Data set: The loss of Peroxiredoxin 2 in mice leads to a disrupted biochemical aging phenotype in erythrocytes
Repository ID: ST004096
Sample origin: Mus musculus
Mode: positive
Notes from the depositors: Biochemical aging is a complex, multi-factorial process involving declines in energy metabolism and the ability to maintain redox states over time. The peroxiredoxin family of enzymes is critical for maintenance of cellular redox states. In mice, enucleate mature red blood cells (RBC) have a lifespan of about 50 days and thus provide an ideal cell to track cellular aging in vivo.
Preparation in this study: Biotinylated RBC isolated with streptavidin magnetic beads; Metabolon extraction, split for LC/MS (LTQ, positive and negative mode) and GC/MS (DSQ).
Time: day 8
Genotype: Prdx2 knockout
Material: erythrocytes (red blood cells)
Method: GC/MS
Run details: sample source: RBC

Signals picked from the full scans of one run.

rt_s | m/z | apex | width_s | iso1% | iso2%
902 | 146.6 | 1.7e5 | 2 | - | -
902 | 149.1 | 9.7e4 | 2 | - | -
902 | 325.6 | 7.4e4 | 2 | - | -
902 | 253.2 | 6.8e4 | 2 | - | -
902 | 401.1 | 6.1e4 | 2 | - | -
902 | 279.6 | 7.1e4 | 2 | - | -
903 | 132.8 | 2.1e5 | 2 | - | -
903 | 221.2 | 1.8e5 | 5 | - | -
903 | 97.0 | 1.2e5 | 2 | - | -
903 | 354.7 | 1.0e5 | 2 | - | -
903 | 205.6 | 1.2e5 | 2 | - | -
903 | 430.2 | 1.0e5 | 2 | - | -
903 | 269.1 | 6.1e4 | 7 | - | -
903 | 118.7 | 7.8e4 | 2 | - | -
903 | 431.2 | 7.3e4 | 2 | - | -
903 | 222.1 | 7.2e4 | 3 | - | -
904 | 205.2 | 1.4e5 | 4 | - | -
904 | 204.3 | 9.4e4 | 2 | - | -
904 | 137.2 | 7.2e4 | 1 | - | -
904 | 329.2 | 6.7e4 | 1 | - | -
904 | 131.1 | 8.6e4 | 1 | - | -
904 | 293.1 | 6.0e4 | 2 | - | -
904 | 194.3 | 5.8e4 | 3 | - | -
904 | 95.6 | 1.4e5 | 2 | - | -
904 | 204.7 | 1.2e5 | 2 | - | -
905 | 165.0 | 6.1e4 | 4 | - | -
905 | 190.3 | 8.2e4 | 3 | - | -
905 | 251.1 | 7.1e4 | 6 | - | -
905 | 103.3 | 6.1e4 | 1 | - | -
905 | 326.1 | 9.2e4 | 4 | - | -
905 | 222.2 | 7.9e4 | 2 | - | -
905 | 103.0 | 6.9e4 | 2 | - | -
906 | 192.1 | 1.2e5 | 10 | - | -
906 | 266.4 | 8.6e4 | 1 | - | -
906 | 189.3 | 6.4e4 | 2 | - | -
906 | 146.1 | 8.2e4 | 4 | - | -
906 | 95.2 | 8.0e4 | 3 | - | -
906 | 210.0 | 6.9e4 | 3 | - | -
906 | 285.2 | 6.5e4 | 1 | - | -
906 | 132.4 | 9.1e4 | 1 | - | -
906 | 356.1 | 7.6e4 | 2 | - | -
906 | 71.6 | 7.9e4 | 2 | - | -
906 | 340.0 | 6.5e4 | 8 | - | -
906 | 197.3 | 5.7e4 | 3 | - | -
907 | 205.6 | 1.9e5 | 9 | - | -
907 | 72.2 | 1.6e5 | 2 | - | -
907 | 357.2 | 6.0e4 | 2 | - | -
907 | 117.1 | 1.0e5 | 8 | - | -
907 | 179.1 | 8.8e4 | 2 | - | -
908 | 146.6 | 1.7e5 | 6 | - | -
908 | 118.9 | 9.8e4 | 4 | - | -
908 | 145.6 | 7.3e4 | 2 | - | -
908 | 97.2 | 1.0e5 | 2 | - | -
908 | 324.8 | 1.6e5 | 2 | - | -
909 | 210.3 | 6.9e4 | 2 | - | -
909 | 203.3 | 6.7e4 | 1 | - | -
909 | 175.9 | 7.6e4 | 2 | - | -
909 | 190.3 | 1.2e5 | 3 | - | -
909 | 89.1 | 5.8e4 | 1 | - | -
909 | 429.1 | 1.6e5 | 5 | 39 | -
909 | 55.1 | 7.6e4 | 1 | - | -
909 | 299.0 | 7.3e4 | 2 | - | -
910 | 129.0 | 6.1e4 | 5 | - | -
910 | 249.1 | 8.6e4 | 4 | - | -
910 | 210.2 | 6.5e4 | 2 | - | -
910 | 340.2 | 6.4e4 | 4 | - | -
911 | 253.1 | 6.0e4 | 3 | - | -
911 | 96.9 | 8.9e4 | 4 | - | -
911 | 209.8 | 7.5e4 | 1 | - | -
911 | 176.5 | 6.0e4 | 2 | - | -
912 | 95.4 | 7.7e4 | 3 | - | -
912 | 71.2 | 6.1e4 | 2 | - | -
912 | 119.1 | 1.1e5 | 1 | - | -
912 | 324.5 | 7.3e4 | 2 | - | -
912 | 279.5 | 6.4e4 | 1 | - | -
912 | 354.7 | 9.3e4 | 2 | - | -
912 | 268.1 | 7.6e4 | 2 | - | -
912 | 146.6 | 2.4e5 | 3 | - | -
912 | 204.4 | 1.1e5 | 1 | - | -
912 | 145.1 | 7.2e4 | 3 | - | -
913 | 72.2 | 1.5e5 | 2 | - | -
913 | 148.9 | 8.0e4 | 7 | - | -
913 | 210.2 | 6.7e4 | 2 | - | -
913 | 162.8 | 7.9e4 | 2 | - | -
913 | 130.7 | 7.9e4 | 5 | - | -
914 | 149.2 | 9.1e4 | 3 | - | -
914 | 163.2 | 7.6e4 | 2 | - | -
914 | 146.2 | 7.4e4 | 4 | - | -
914 | 279.1 | 6.7e4 | 2 | - | -
914 | 322.9 | 7.3e4 | 2 | - | -
914 | 94.9 | 6.0e4 | 2 | - | -
914 | 429.6 | 6.3e4 | 2 | - | -
915 | 267.1 | 2.2e5 | 10 | - | -
915 | 194.2 | 9.1e4 | 4 | - | -
915 | 204.4 | 7.5e4 | 1 | - | -
915 | 78.1 | 5.8e4 | 3 | - | -
915 | 265.8 | 5.8e4 | 4 | - | -
915 | 163.1 | 7.0e4 | 9 | - | -
916 | 132.2 | 6.7e4 | 4 | - | -
916 | 211.2 | 6.7e4 | 1 | 23 | -
916 | 69.1 | 6.3e4 | 3 | - | -
916 | 72.3 | 1.8e5 | 4 | - | -
916 | 192.0 | 1.0e5 | 4 | - | -
916 | 97.0 | 7.2e4 | 2 | - | -
916 | 295.2 | 7.0e4 | 4 | - | -
916 | 430.4 | 6.0e4 | 3 | - | -
917 | 205.1 | 1.8e5 | 6 | - | -
917 | 190.4 | 1.3e5 | 2 | - | -
917 | 340.2 | 8.7e4 | 1 | - | -
917 | 251.0 | 7.9e4 | 3 | - | -
917 | 430.1 | 9.1e4 | 2 | - | -
917 | 145.5 | 8.1e4 | 2 | - | -
917 | 197.1 | 6.7e4 | 2 | - | -
918 | 205.5 | 1.4e5 | 3 | - | -
918 | 354.9 | 1.0e5 | 2 | - | -
918 | 102.9 | 6.5e4 | 3 | - | -
918 | 415.1 | 1.2e5 | 3 | - | -
918 | 266.3 | 8.0e4 | 2 | - | -
918 | 431.2 | 6.0e4 | 1 | - | -
918 | 295.0 | 6.8e4 | 1 | - | -
919 | 95.8 | 1.7e5 | 2 | - | -
919 | 342.9 | 9.6e4 | 2 | - | -
919 | 55.1 | 7.1e4 | 2 | - | -
919 | 132.5 | 9.9e4 | 1 | - | -
919 | 399.2 | 6.0e4 | 1 | - | -
919 | 324.3 | 6.5e4 | 2 | - | -
920 | 204.5 | 7.0e4 | 4 | - | -
920 | 356.2 | 7.0e4 | 3 | - | -
920 | 340.6 | 1.8e5 | 3 | - | -
920 | 119.0 | 8.1e4 | 5 | - | -
921 | 327.0 | 1.6e5 | 15 | - | -
921 | 95.2 | 7.2e4 | 2 | - | -
921 | 78.1 | 7.0e4 | 3 | - | -
921 | 205.9 | 1.8e5 | 3 | - | -
921 | 279.3 | 6.6e4 | 3 | - | -
921 | 115.1 | 5.9e4 | 1 | - | -
921 | 190.2 | 6.5e4 | 3 | - | -
921 | 325.8 | 5.9e4 | 2 | - | -
921 | 147.8 | 1.2e5 | 2 | - | -
921 | 116.8 | 6.0e4 | 3 | - | -
922 | 149.1 | 9.2e4 | 3 | 16 | -
922 | 95.1 | 6.7e4 | 2 | - | -
922 | 428.8 | 8.1e4 | 3 | - | -
922 | 251.3 | 7.6e4 | 1 | - | -
922 | 132.1 | 6.7e4 | 2 | - | -
922 | 222.2 | 9.1e4 | 5 | - | -
922 | 204.2 | 8.8e4 | 2 | - | -
922 | 145.2 | 7.2e4 | 6 | - | -
922 | 264.6 | 6.8e4 | 2 | - | -
923 | 355.3 | 9.1e4 | 2 | - | -
923 | 77.1 | 8.5e4 | 4 | - | -
923 | 55.1 | 6.8e4 | 3 | - | -
923 | 223.2 | 6.4e4 | 1 | - | -
923 | 339.1 | 6.2e4 | 5 | - | -
923 | 328.2 | 6.0e4 | 1 | - | -
923 | 189.7 | 5.9e4 | 2 | - | -
923 | 268.1 | 7.0e4 | 1 | - | -
923 | 146.3 | 1.3e5 | 1 | - | -
923 | 192.1 | 1.1e5 | 7 | - | -
923 | 400.8 | 8.4e4 | 4 | - | -
923 | 66.0 | 5.9e4 | 1 | - | -
923 | 177.1 | 1.2e5 | 1 | - | -
923 | 239.2 | 7.6e4 | 1 | - | -
923 | 134.2 | 6.2e4 | 4 | - | -
924 | 251.0 | 9.4e4 | 5 | - | -
924 | 324.6 | 7.4e4 | 3 | - | -
924 | 103.0 | 6.5e4 | 9 | - | -
924 | 205.5 | 2.1e5 | 7 | - | -
924 | 135.1 | 1.1e5 | 6 | - | -
924 | 221.4 | 8.6e4 | 1 | - | -
924 | 132.6 | 1.6e5 | 3 | - | -
924 | 265.1 | 1.4e5 | 2 | - | -
924 | 326.1 | 8.7e4 | 8 | - | -
924 | 192.4 | 7.9e4 | 2 | - | -
924 | 131.1 | 6.4e4 | 6 | - | -
925 | 97.0 | 8.2e4 | 2 | - | -
925 | 328.0 | 7.4e4 | 1 | - | -
925 | 194.7 | 6.4e4 | 2 | - | -
926 | 430.2 | 9.7e4 | 2 | - | -
926 | 205.9 | 1.8e5 | 2 | - | -
926 | 343.0 | 1.5e5 | 2 | - | -
926 | 117.1 | 7.2e4 | 3 | - | -
926 | 210.2 | 7.1e4 | 3 | - | -
926 | 279.3 | 6.0e4 | 3 | - | -
926 | 194.1 | 8.0e4 | 2 | - | -
926 | 295.1 | 6.6e4 | 2 | - | -
926 | 264.7 | 6.5e4 | 2 | - | -
926 | 204.1 | 6.1e4 | 4 | - | -
927 | 72.3 | 2.0e5 | 3 | - | -
927 | 329.1 | 7.0e4 | 2 | - | -
927 | 489.2 | 8.0e4 | 2 | - | -
927 | 354.8 | 7.2e4 | 1 | - | -
927 | 189.3 | 7.9e4 | 2 | - | -
927 | 119.0 | 8.3e4 | 5 | - | -
927 | 71.8 | 5.8e4 | 3 | - | -
928 | 149.1 | 8.3e4 | 5 | - | -
928 | 96.7 | 6.7e4 | 1 | - | -
928 | 223.2 | 6.5e4 | 3 | - | -
928 | 132.3 | 1.3e5 | 1 | - | -
928 | 146.4 | 1.4e5 | 3 | - | -
